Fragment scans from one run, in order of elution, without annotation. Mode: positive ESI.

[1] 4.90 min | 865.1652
BEGIN PEAKS
374.1342 7
408.1134 8
410.1046 7
440.0542 37
441.0568 14
442.0555 100
443.0564 43
444.0586 59
445.0665 13
445.0815 20
446.0810 60
447.0882 10
448.0824 13
450.0912 6
END PEAKS

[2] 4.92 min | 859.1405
BEGIN PEAKS
440.0565 100
441.0585 17
442.0549 100
443.0602 20
444.0545 26
445.0636 5
446.0851 7
END PEAKS

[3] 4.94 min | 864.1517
BEGIN PEAKS
440.0566 37
441.0563 25
442.0557 100
443.0572 33
444.0588 53
445.0578 13
446.0751 16
446.8789 3
447.0747 4
448.0777 8
449.0919 4
END PEAKS

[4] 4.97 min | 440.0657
BEGIN PEAKS
147.0865 57
182.0699 59
236.0694 58
253.1019 56
290.0981 57
294.1050 56
364.0990 100
406.0594 87
406.1196 77
410.0892 56
412.0871 55
437.2409 69
438.0471 94
438.2347 64
END PEAKS

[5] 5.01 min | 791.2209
BEGIN PEAKS
374.1398 7
400.1431 6
402.0793 12
404.0670 8
406.0946 34
407.0927 14
408.1064 100
409.1058 15
409.1831 6
410.1112 21
410.2049 5
411.1130 6
458.0438 6
711.0210 5
END PEAKS

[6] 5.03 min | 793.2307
BEGIN PEAKS
368.0927 5
370.1354 6
372.1304 17
374.1324 6
404.0731 16
405.0790 6
406.0949 37
407.0932 5
408.1110 100
409.1135 21
410.1079 80
411.1051 13
412.1254 11
413.1205 6
END PEAKS

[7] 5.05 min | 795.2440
BEGIN PEAKS
158.0589 3
372.1333 12
374.1315 4
405.0863 5
406.0926 6
408.1105 100
409.1126 32
410.1094 52
411.1099 15
412.1078 12
413.1107 5
413.2720 3
559.7130 3
END PEAKS

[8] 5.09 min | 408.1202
BEGIN PEAKS
160.0923 7
196.0600 7
198.0608 7
199.0983 6
274.0720 5
329.9969 6
363.6566 5
369.1004 6
372.1363 100
373.1384 47
374.1349 47
376.1693 6
390.3748 6
406.0819 19
END PEAKS

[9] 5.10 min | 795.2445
BEGIN PEAKS
372.1360 13
374.1334 3
375.1313 4
404.0661 5
406.0957 6
408.1111 100
409.1133 16
410.1089 65
411.1125 10
412.1051 14
412.1406 8
413.1096 4
END PEAKS

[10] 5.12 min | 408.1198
BEGIN PEAKS
223.1096 8
247.7543 6
271.8162 7
319.2396 6
323.2097 6
330.1384 6
331.1420 6
368.3472 6
369.1033 6
372.1344 100
373.1358 36
374.1323 20
376.1652 6
406.0758 20
END PEAKS

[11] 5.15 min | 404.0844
BEGIN PEAKS
133.0613 51
139.0316 51
154.8919 45
160.0843 54
208.0332 51
218.0458 44
242.8971 45
330.1262 44
346.0993 41
366.0897 86
372.1323 88
388.1042 44
402.0813 100
404.0861 92
END PEAKS

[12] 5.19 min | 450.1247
BEGIN PEAKS
365.1436 4
401.1678 4
407.0970 4
412.1378 14
413.1460 9
414.1380 11
415.1382 4
428.0638 4
429.0742 4
446.0786 4
447.1038 3
447.1570 5
447.2874 4
448.1189 100
END PEAKS

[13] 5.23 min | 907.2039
BEGIN PEAKS
408.1095 28
410.1235 47
412.1392 34
445.0833 30
446.0979 95
448.1121 100
449.1211 31
450.1132 91
452.1124 28
480.0643 87
481.0632 26
482.0616 90
483.0679 57
484.0575 47
END PEAKS

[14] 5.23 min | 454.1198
BEGIN PEAKS
154.0833 10
194.0414 10
200.9924 9
234.0481 27
304.1005 9
317.1484 10
367.0234 10
413.1217 14
414.1380 19
415.1398 22
416.1330 12
426.0570 47
451.1201 40
452.1111 100
END PEAKS

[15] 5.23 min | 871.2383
BEGIN PEAKS
410.1266 43
411.1259 5
412.1390 38
413.1408 10
414.1381 19
446.1031 92
447.1046 20
448.1108 100
449.1139 21
450.1144 41
451.1189 11
452.1121 8
482.0600 10
484.0599 13
END PEAKS

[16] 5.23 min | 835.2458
BEGIN PEAKS
376.1643 14
408.1087 32
410.1182 32
412.1393 32
413.1201 10
413.1455 10
414.1392 26
446.1039 34
447.1083 20
448.1109 100
449.1135 23
450.1104 61
451.1189 15
452.1099 34
END PEAKS

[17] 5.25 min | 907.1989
BEGIN PEAKS
410.1254 36
412.1316 31
414.1372 19
444.0840 29
446.0997 83
447.1013 21
448.1042 92
449.1080 18
450.1118 55
480.0652 78
481.0658 16
482.0614 100
483.0649 39
484.0589 50
END PEAKS

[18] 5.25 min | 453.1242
BEGIN PEAKS
186.0715 7
193.0183 13
234.0453 12
338.0656 5
412.1335 16
413.1341 13
414.1348 14
415.1358 17
416.1331 15
417.1120 5
422.0234 9
424.0206 20
450.1110 100
451.1132 40
END PEAKS

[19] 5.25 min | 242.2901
BEGIN PEAKS
119.0864 48
121.0470 56
134.9807 73
157.0645 61
162.1053 53
162.9706 100
163.1459 56
176.9449 57
180.9785 56
208.1454 90
209.0221 65
216.0668 51
218.0372 68
219.1436 70
END PEAKS

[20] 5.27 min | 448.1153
BEGIN PEAKS
410.1267 45
411.1295 13
412.1281 35
413.1282 8
414.1314 7
446.1042 100
END PEAKS

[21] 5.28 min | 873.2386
BEGIN PEAKS
410.1264 39
411.1301 21
412.1285 29
413.1317 8
414.1341 15
415.1355 3
446.1022 90
447.1048 28
448.1046 100
449.1069 25
450.1094 58
451.1129 9
452.1108 13
453.1108 4
END PEAKS

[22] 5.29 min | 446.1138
BEGIN PEAKS
410.1282 100
411.1291 16
412.1288 51
413.1289 6
END PEAKS

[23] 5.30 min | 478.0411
BEGIN PEAKS
440.0520 6
442.0541 6
444.0822 5
476.0328 100
END PEAKS

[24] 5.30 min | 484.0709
BEGIN PEAKS
154.0436 5
307.0924 5
391.1610 4
408.1116 7
409.1093 8
410.1091 10
411.1078 5
444.0840 6
446.0865 16
449.0988 5
481.0298 16
481.0667 15
481.2676 5
482.0623 100
END PEAKS

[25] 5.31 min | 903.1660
BEGIN PEAKS
410.1264 33
412.1313 30
446.1031 100
447.1074 16
448.1045 86
449.1089 21
450.1109 49
452.1094 15
476.0324 46
477.0348 15
478.0311 83
479.0325 19
480.0277 39
482.0580 24
END PEAKS

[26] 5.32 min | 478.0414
BEGIN PEAKS
440.0533 7
442.0534 4
476.0318 100
END PEAKS

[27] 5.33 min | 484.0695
BEGIN PEAKS
410.1080 6
444.0856 4
445.0525 3
445.0859 6
446.0836 11
447.0912 5
481.0363 15
481.2438 3
482.0591 100
END PEAKS

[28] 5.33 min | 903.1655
BEGIN PEAKS
410.1261 41
412.1302 24
446.1021 90
447.1043 24
448.1045 100
449.1072 16
450.1096 53
476.0328 56
477.0350 16
478.0286 84
479.0324 12
480.0263 40
480.0579 28
482.0599 32
END PEAKS

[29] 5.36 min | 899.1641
BEGIN PEAKS
410.1262 38
411.1286 11
412.1255 17
444.0786 7
446.1024 100
447.1063 23
448.1015 66
449.1039 9
450.1048 13
476.0320 76
477.0351 15
478.0294 71
479.0333 13
480.0278 21
END PEAKS

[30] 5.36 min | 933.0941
BEGIN PEAKS
408.1095 4
440.0564 5
442.0535 4
444.0821 4
446.0865 5
476.0316 69
477.0356 16
478.0291 100
479.0341 22
480.0272 53
481.0334 10
482.0611 21
484.0533 6
END PEAKS

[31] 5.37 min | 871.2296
BEGIN PEAKS
410.1261 38
411.1285 11
412.1269 27
413.1264 3
414.1295 7
444.0786 7
446.1016 100
447.1052 22
448.1017 99
449.1025 15
450.1005 25
451.1055 4
478.0271 4
480.0267 4
END PEAKS

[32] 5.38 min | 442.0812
BEGIN PEAKS
204.1020 16
319.1330 16
346.2583 18
372.1321 22
374.1404 19
383.1406 16
387.1112 16
389.1093 16
398.2181 16
407.1169 26
408.1090 96
409.1079 25
410.1254 100
425.0885 27
END PEAKS

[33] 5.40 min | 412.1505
BEGIN PEAKS
121.0865 17
131.0853 18
140.0545 22
157.0446 20
217.0568 17
240.9967 18
248.0675 19
292.1662 18
331.1408 19
332.1185 22
364.3775 19
376.1659 78
394.0557 19
410.1247 100
END PEAKS

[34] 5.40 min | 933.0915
BEGIN PEAKS
440.0579 5
442.0538 6
476.0329 71
477.0355 18
478.0309 100
479.0329 18
480.0287 48
481.0299 9
482.0249 8
END PEAKS

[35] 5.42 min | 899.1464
BEGIN PEAKS
440.0548 8
442.0661 13
444.0853 57
445.0873 15
446.0857 50
447.0916 10
448.0855 16
476.0337 98
477.0362 15
478.0308 100
479.0327 24
480.0270 38
481.0321 9
482.0269 8
END PEAKS

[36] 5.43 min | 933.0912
BEGIN PEAKS
440.0566 7
442.0578 6
444.0851 5
446.0830 3
476.0334 59
477.0363 17
478.0301 100
479.0337 19
480.0275 38
481.0268 7
482.0247 5
512.0110 5
514.0068 9
516.0048 3
END PEAKS

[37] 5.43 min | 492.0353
BEGIN PEAKS
95.0469 37
139.0324 26
175.0079 39
192.0314 21
193.0213 51
234.0443 96
450.0114 21
457.9993 98
459.9970 100
461.0013 31
461.9979 69
462.9979 26
464.0044 23
490.0293 44
END PEAKS

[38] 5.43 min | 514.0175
BEGIN PEAKS
203.9910 45
242.2849 59
309.1688 33
327.1933 18
383.9664 45
385.9606 23
444.0790 52
446.0893 36
447.0948 18
448.0862 25
476.0345 52
478.0332 43
480.0244 56
512.0085 100
END PEAKS

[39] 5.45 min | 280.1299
BEGIN PEAKS
101.0203 74
113.0995 89
138.0826 80
144.0868 82
145.9443 66
152.0833 69
153.0716 66
156.0854 75
166.0770 85
193.0943 65
195.0546 74
224.0702 65
239.0228 78
248.0042 100
END PEAKS

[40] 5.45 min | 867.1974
BEGIN PEAKS
372.1335 7
408.1105 18
409.1123 5
410.1094 12
412.1365 6
442.0677 19
443.0705 5
444.0845 100
445.0866 22
446.0847 99
447.0865 21
448.0841 25
449.0864 6
478.0278 6
END PEAKS

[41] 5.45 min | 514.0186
BEGIN PEAKS
157.0442 25
201.9933 35
203.9911 27
205.9898 23
383.9648 44
385.9617 55
387.9617 34
444.0822 43
445.0827 23
446.0810 37
448.0894 33
476.0338 65
478.0268 92
512.0083 100
END PEAKS

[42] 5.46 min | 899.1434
BEGIN PEAKS
410.1143 10
442.0630 19
444.0829 50
445.0845 11
446.0844 43
447.0876 12
448.0880 13
476.0304 85
477.0334 29
478.0293 100
479.0315 27
480.0265 45
481.0279 12
482.0251 11
END PEAKS

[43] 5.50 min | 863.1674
BEGIN PEAKS
372.1328 7
408.1119 19
410.1077 8
440.0566 53
441.0588 15
442.0556 77
443.0573 15
444.0873 100
445.0897 16
446.0856 78
447.0880 12
448.0838 15
END PEAKS

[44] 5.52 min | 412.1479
BEGIN PEAKS
122.9419 6
134.9741 5
152.0788 5
280.1263 17
298.0673 5
302.1056 14
304.1281 5
316.1025 9
336.0654 6
371.0141 5
374.0256 8
374.2335 5
393.0764 6
410.1251 100
END PEAKS

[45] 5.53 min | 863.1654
BEGIN PEAKS
372.1342 6
408.1103 10
410.1078 6
440.0572 56
441.0597 17
442.0551 100
443.0572 22
444.0534 33
444.0864 72
445.0620 7
445.0903 14
446.0858 66
447.0879 9
448.0822 14
END PEAKS

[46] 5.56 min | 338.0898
BEGIN PEAKS
302.0910 100
303.0942 11
304.0871 30
305.0940 5
END PEAKS

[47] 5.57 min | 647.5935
BEGIN PEAKS
280.0971 10
282.0927 12
409.4918 15
410.4846 10
437.0075 58
437.5086 20
438.0062 100
438.5060 42
439.0044 89
439.5038 52
440.0028 36
440.5044 13
441.0027 18
441.5060 10
END PEAKS

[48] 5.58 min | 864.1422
BEGIN PEAKS
440.0167 33
441.0198 12
442.0144 100
443.0171 26
444.0116 52
445.0135 11
446.0450 12
447.0471 3
448.0458 5
END PEAKS

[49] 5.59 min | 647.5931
BEGIN PEAKS
236.0012 10
422.0572 11
423.0463 9
437.0282 41
437.5296 14
438.0280 100
438.5273 35
439.0247 90
439.5286 45
440.0282 52
440.5249 14
441.0268 13
441.5340 10
458.5458 9
END PEAKS

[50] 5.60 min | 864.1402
BEGIN PEAKS
440.0369 31
441.0396 11
442.0349 100
443.0374 25
444.0322 48
444.0652 20
445.0343 11
446.0665 29
447.0686 5
448.0674 7
END PEAKS

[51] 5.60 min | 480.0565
BEGIN PEAKS
400.0606 28
418.0543 16
438.5290 15
439.0221 34
440.0296 18
441.0360 16
442.0497 100
443.0482 21
444.0436 56
445.0305 22
445.0580 23
446.0549 30
447.0696 15
478.0175 46
END PEAKS

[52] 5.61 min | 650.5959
BEGIN PEAKS
422.0571 13
423.0554 20
437.0287 26
437.5341 18
438.0266 70
438.5260 29
439.0243 100
439.5237 47
440.0238 60
440.5357 22
441.0219 41
441.5254 20
442.0293 21
647.5565 13
END PEAKS

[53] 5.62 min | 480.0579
BEGIN PEAKS
139.0294 17
400.0827 13
402.0744 19
404.0749 14
439.0484 23
440.0547 24
442.0625 92
443.0674 28
444.0692 63
445.0740 20
446.0748 45
477.0424 16
477.1277 16
478.0307 100
END PEAKS

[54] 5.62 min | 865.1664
BEGIN PEAKS
440.0554 26
441.0576 8
442.0540 64
443.0572 18
444.0867 85
445.0898 26
446.0858 100
447.0893 24
448.0855 31
449.0854 11
450.0937 5
END PEAKS

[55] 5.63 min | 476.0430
BEGIN PEAKS
185.0386 15
189.9137 12
194.0528 12
196.0708 16
401.2206 13
402.0726 19
437.0517 13
438.0493 19
440.0571 63
441.0558 18
442.0621 100
443.0766 21
444.0778 53
458.2850 13
END PEAKS

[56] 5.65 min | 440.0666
BEGIN PEAKS
155.0955 29
156.0562 24
233.9279 24
236.0177 25
341.9841 27
344.1848 25
364.0994 100
366.0957 36
371.0912 25
409.0551 31
422.6672 26
423.0842 28
438.0532 47
438.2263 25
END PEAKS

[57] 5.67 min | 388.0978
BEGIN PEAKS
149.0239 6
314.1281 32
315.1339 10
316.1291 16
331.1132 4
332.1077 4
350.1047 51
351.1123 9
352.1144 69
353.1185 20
354.1220 31
355.1315 6
386.0818 43
388.0933 100
END PEAKS

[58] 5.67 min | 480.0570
BEGIN PEAKS
336.2407 7
404.0706 7
410.1263 8
412.1311 7
440.0551 23
442.0696 100
443.0698 29
444.0702 94
445.0722 18
446.0999 59
447.1058 9
448.1027 25
448.1541 8
478.0387 58
END PEAKS

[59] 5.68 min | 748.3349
BEGIN PEAKS
314.1314 13
350.1101 19
352.1154 28
384.0647 17
386.0809 97
388.0926 100
390.0971 20
445.2061 16
507.1951 21
645.2535 19
663.2620 31
665.2617 25
666.2742 14
704.2869 14
END PEAKS

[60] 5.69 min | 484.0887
BEGIN PEAKS
410.1255 3
446.1034 33
447.1047 10
448.1000 36
449.1043 8
450.0977 10
482.0806 100
END PEAKS

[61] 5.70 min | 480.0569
BEGIN PEAKS
238.0161 4
389.1397 5
401.2166 7
407.1186 7
408.1124 5
409.1205 6
410.1233 7
442.0682 16
443.0724 7
444.0662 21
446.1013 100
447.1038 19
448.0998 29
478.0508 20
END PEAKS

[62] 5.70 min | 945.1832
BEGIN PEAKS
410.1245 4
412.1224 3
446.1018 25
447.1057 6
448.0996 27
449.1028 6
450.0970 9
482.0788 57
483.0820 14
484.0762 100
485.0789 21
486.0741 44
487.0752 7
488.0702 8
END PEAKS

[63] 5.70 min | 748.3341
BEGIN PEAKS
242.0965 18
350.1015 25
352.1174 36
354.1233 24
385.0649 20
386.0801 96
387.0821 25
388.0871 100
390.0991 28
507.1912 31
601.2641 25
663.2609 87
664.2587 31
665.2670 34
END PEAKS

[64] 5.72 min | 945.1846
BEGIN PEAKS
410.1248 3
446.1020 28
447.1039 6
448.1000 26
449.1024 5
450.0975 9
482.0780 57
483.0823 18
484.0761 100
485.0785 17
486.0734 46
487.0749 9
488.0700 7
END PEAKS

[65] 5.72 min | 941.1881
BEGIN PEAKS
410.1259 7
446.1016 34
447.1037 8
448.0996 30
449.1010 5
450.0968 5
482.0789 100
483.0819 18
484.0759 97
485.0779 16
486.0732 22
487.0767 3
END PEAKS

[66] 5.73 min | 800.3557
BEGIN PEAKS
339.2502 100
340.2543 19
412.1240 6
446.0997 22
447.1062 7
448.0985 25
450.0979 8
482.0794 55
483.0812 16
484.0753 66
485.0785 20
486.0734 38
487.0722 7
488.0645 10
END PEAKS

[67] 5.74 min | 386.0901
BEGIN PEAKS
95.9590 4
111.0662 4
223.0878 5
314.0990 28
316.1087 7
330.0927 4
333.0989 4
350.0710 86
351.0746 11
352.0854 100
353.0888 13
354.0856 10
354.1011 5
384.0291 21
END PEAKS

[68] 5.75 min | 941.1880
BEGIN PEAKS
410.0881 5
446.0598 30
447.0622 6
448.0574 19
449.0598 3
450.0530 4
482.0342 100
483.0362 16
484.0309 94
485.0338 12
486.0278 20
END PEAKS

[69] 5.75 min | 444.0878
BEGIN PEAKS
101.0052 18
194.0297 25
198.0426 19
242.9519 23
364.0598 89
365.0717 23
366.0755 54
367.0838 39
368.0797 100
370.0806 36
401.1797 18
410.0850 30
411.0871 22
442.0194 47
END PEAKS

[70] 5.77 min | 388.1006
BEGIN PEAKS
157.0273 7
198.1115 6
314.0989 31
315.1032 11
316.1061 15
318.1073 8
332.1017 6
350.0727 32
351.0724 11
352.0845 60
353.0912 21
354.0833 41
355.0912 12
386.0435 100
END PEAKS

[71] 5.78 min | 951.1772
BEGIN PEAKS
412.0853 6
446.0603 7
448.0581 31
449.0610 9
450.0550 22
451.0559 7
452.0522 5
482.0341 13
484.0314 72
485.0329 37
486.0289 100
487.0325 34
488.0251 44
489.0291 14
END PEAKS

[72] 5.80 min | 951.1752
BEGIN PEAKS
412.1206 7
446.0986 10
448.1017 30
449.1020 8
450.0954 20
451.0970 8
452.0974 9
482.0805 10
484.0771 64
485.0809 17
486.0738 100
487.0773 28
488.0720 44
489.0746 14
END PEAKS

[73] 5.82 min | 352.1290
BEGIN PEAKS
157.0423 42
184.9902 45
215.0445 41
235.1349 49
294.0611 41
295.1303 47
299.1511 51
312.1920 49
318.1685 100
319.1604 43
331.1223 53
346.0447 48
350.1180 42
350.1552 51
END PEAKS

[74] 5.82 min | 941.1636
BEGIN PEAKS
446.0993 37
447.1044 17
448.0988 56
449.1005 12
478.0494 41
479.0508 13
480.0463 89
481.0517 24
482.0767 100
483.0824 23
484.0779 99
485.0836 21
486.0744 45
487.0733 16
END PEAKS

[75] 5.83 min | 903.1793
BEGIN PEAKS
410.1265 25
412.1234 21
442.0698 9
444.0682 9
446.1034 67
447.1084 15
448.1011 55
450.0973 11
478.0491 67
479.0484 15
480.0469 100
481.0485 23
482.0491 36
484.0763 27
END PEAKS

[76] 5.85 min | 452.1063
BEGIN PEAKS
329.0276 3
411.1298 3
412.1249 25
413.1266 15
414.1221 15
415.1246 4
449.1055 30
450.0996 100
END PEAKS

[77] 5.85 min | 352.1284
BEGIN PEAKS
91.0609 6
154.1602 8
158.0542 6
270.1916 5
296.0956 6
298.1162 6
307.1839 7
314.8247 6
316.1256 6
318.1660 11
332.1253 7
333.1357 8
338.0650 8
352.1241 100
END PEAKS

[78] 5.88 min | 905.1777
BEGIN PEAKS
410.1271 23
412.1249 15
446.1039 52
447.1065 11
448.1017 52
449.1045 11
450.0979 15
478.0498 52
479.0544 15
480.0487 100
481.0511 20
482.0476 47
483.0489 10
484.0485 10
END PEAKS

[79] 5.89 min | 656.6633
BEGIN PEAKS
288.1280 6
330.1404 23
332.1437 6
371.1418 16
372.1375 17
373.1378 6
389.1292 55
390.1280 39
391.1288 18
407.1182 77
408.1173 100
409.1170 59
410.1129 15
425.1038 7
END PEAKS

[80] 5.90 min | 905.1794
BEGIN PEAKS
410.1270 25
412.1243 25
446.1037 59
447.1056 18
448.1015 78
449.1018 14
450.0984 18
478.0508 56
479.0523 17
480.0486 100
481.0515 22
482.0497 57
483.0516 11
484.0506 15
END PEAKS

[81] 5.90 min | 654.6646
BEGIN PEAKS
330.1400 8
371.1426 22
372.1427 9
389.1296 44
390.1274 49
391.1286 15
407.1192 63
408.1177 100
409.1166 56
410.1156 11
426.1072 5
427.1018 5
636.6736 5
654.6589 5
END PEAKS

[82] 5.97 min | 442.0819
BEGIN PEAKS
157.0412 8
236.0165 15
238.0132 7
389.1272 9
405.1066 7
407.1139 33
408.1169 28
409.1124 15
410.1268 100
423.0930 25
424.0873 36
425.0891 45
426.0895 13
440.0586 8
END PEAKS

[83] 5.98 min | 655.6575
BEGIN PEAKS
389.1229 26
405.1017 30
406.0998 30
407.1161 56
408.1147 82
409.1157 27
423.0843 36
424.0916 100
425.0894 75
426.0898 31
427.0858 30
440.0609 20
653.6037 21
654.1189 20
END PEAKS

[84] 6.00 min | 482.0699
BEGIN PEAKS
198.0631 7
406.0877 8
410.1231 7
425.0892 5
440.0662 9
441.0613 5
442.0635 8
443.0722 6
444.0717 18
445.0695 5
446.0941 11
448.1009 10
479.0131 26
480.0557 100
END PEAKS

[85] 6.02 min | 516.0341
BEGIN PEAKS
420.1017 4
441.0623 3
442.0704 19
444.0657 5
446.0665 7
474.0124 4
478.0494 70
479.0510 18
480.0457 100
481.0510 19
482.0443 37
483.0499 7
484.0396 5
514.0261 72
END PEAKS

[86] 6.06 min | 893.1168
BEGIN PEAKS
442.0718 47
443.0746 9
444.0683 28
445.0728 5
446.0673 5
474.0176 81
475.0194 18
476.0147 100
477.0175 16
478.0112 22
479.0141 4
END PEAKS

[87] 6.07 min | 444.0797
BEGIN PEAKS
442.0726 100
END PEAKS

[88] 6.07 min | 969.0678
BEGIN PEAKS
442.0693 12
474.0180 44
476.0151 67
477.0163 16
478.0480 54
480.0471 83
481.0486 15
482.0457 34
514.0266 58
515.0301 17
516.0241 100
517.0271 24
518.0215 59
520.0194 14
END PEAKS

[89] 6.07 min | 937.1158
BEGIN PEAKS
444.0728 28
474.0175 22
476.0146 96
477.0179 26
478.0128 90
478.0430 57
479.0146 22
480.0466 100
481.0498 26
482.0470 69
484.0678 25
514.0258 25
516.0236 51
518.0215 29
END PEAKS

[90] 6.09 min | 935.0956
BEGIN PEAKS
442.0731 14
444.0814 19
446.0864 15
474.0173 35
476.0163 87
477.0189 20
478.0149 62
478.0459 52
479.0204 16
479.0512 18
480.0487 100
481.0512 22
482.0486 49
484.0574 12
END PEAKS

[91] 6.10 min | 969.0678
BEGIN PEAKS
474.0192 51
476.0153 75
477.0166 18
478.0479 86
479.0488 26
480.0471 93
481.0497 20
482.0450 36
511.9944 20
514.0262 71
515.0273 20
516.0248 100
517.0250 22
518.0220 66
END PEAKS

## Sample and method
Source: Cyanobacteria
Instrument: maXis
Study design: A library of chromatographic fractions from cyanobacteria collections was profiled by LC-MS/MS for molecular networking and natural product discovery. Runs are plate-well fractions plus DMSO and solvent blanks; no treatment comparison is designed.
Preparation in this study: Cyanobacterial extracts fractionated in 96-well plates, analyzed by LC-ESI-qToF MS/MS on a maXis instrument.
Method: LC-ESI-qToF MS/MS, maXis
Project: Cyanobacteria
